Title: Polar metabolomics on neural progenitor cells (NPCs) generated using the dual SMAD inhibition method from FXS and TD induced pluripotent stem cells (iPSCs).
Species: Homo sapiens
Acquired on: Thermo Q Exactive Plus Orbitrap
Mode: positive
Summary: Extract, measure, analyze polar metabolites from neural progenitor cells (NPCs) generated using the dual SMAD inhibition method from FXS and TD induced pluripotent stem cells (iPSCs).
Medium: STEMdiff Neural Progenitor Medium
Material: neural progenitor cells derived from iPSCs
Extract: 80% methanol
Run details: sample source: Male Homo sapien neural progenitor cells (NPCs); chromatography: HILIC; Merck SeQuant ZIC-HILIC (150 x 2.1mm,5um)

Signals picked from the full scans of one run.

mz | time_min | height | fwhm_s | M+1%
77.157 | 2.23 | 1.2e6 | 11 | -
79.603 | 2.23 | 1.0e6 | 11 | -
521.985 | 2.23 | 8.8e5 | 13 | 71
507.310 | 2.23 | 8.2e5 | 16 | 98
575.842 | 2.23 | 7.6e5 | 10 | -
604.353 | 2.23 | 7.5e5 | 8 | -
79.659 | 2.23 | 7.2e5 | 10 | -
84.495 | 2.23 | 7.1e5 | 7 | -
650.395 | 2.25 | 2.5e7 | 11 | 63
628.382 | 2.25 | 2.4e7 | 11 | 62
606.369 | 2.25 | 2.0e7 | 13 | 58
584.356 | 2.25 | 1.6e7 | 13 | 57
72.266 | 2.25 | 1.4e6 | 10 | -
197.117 | 2.25 | 1.2e6 | 8 | -
496.339 | 2.25 | 1.2e6 | 11 | 24
641.882 | 2.25 | 1.0e6 | 10 | 52
685.907 | 2.25 | 6.2e5 | 18 | 84
562.343 | 2.28 | 1.1e7 | 11 | 53
540.330 | 2.28 | 7.2e6 | 11 | 53
518.317 | 2.28 | 4.6e6 | 13 | 50
469.293 | 2.28 | 9.9e5 | 13 | -
597.856 | 2.28 | 7.0e5 | 13 | 86
619.869 | 2.28 | 6.6e5 | 11 | 70
663.895 | 2.28 | 6.5e5 | 14 | 95
209.138 | 2.30 | 4.5e6 | 7 | 8
496.304 | 2.30 | 2.7e6 | 11 | 50
226.180 | 2.30 | 1.5e6 | 7 | -
474.290 | 2.30 | 1.3e6 | 13 | 44
226.165 | 2.30 | 9.8e5 | 7 | -
244.190 | 2.30 | 8.9e5 | 8 | -
553.829 | 2.30 | 7.2e5 | 6 | -
452.277 | 2.33 | 6.7e5 | 11 | 39
813.683 | 2.35 | 1.7e6 | 34 | 63
165.112 | 2.37 | 4.2e6 | 7 | 9
245.136 | 2.37 | 3.3e6 | 6 | 10
158.096 | 2.37 | 1.9e6 | 6 | -
261.110 | 2.37 | 1.4e6 | 6 | -
182.139 | 2.37 | 1.3e6 | 7 | -
289.162 | 2.37 | 1.3e6 | 9 | -
144.982 | 2.37 | 1.1e6 | 7 | -
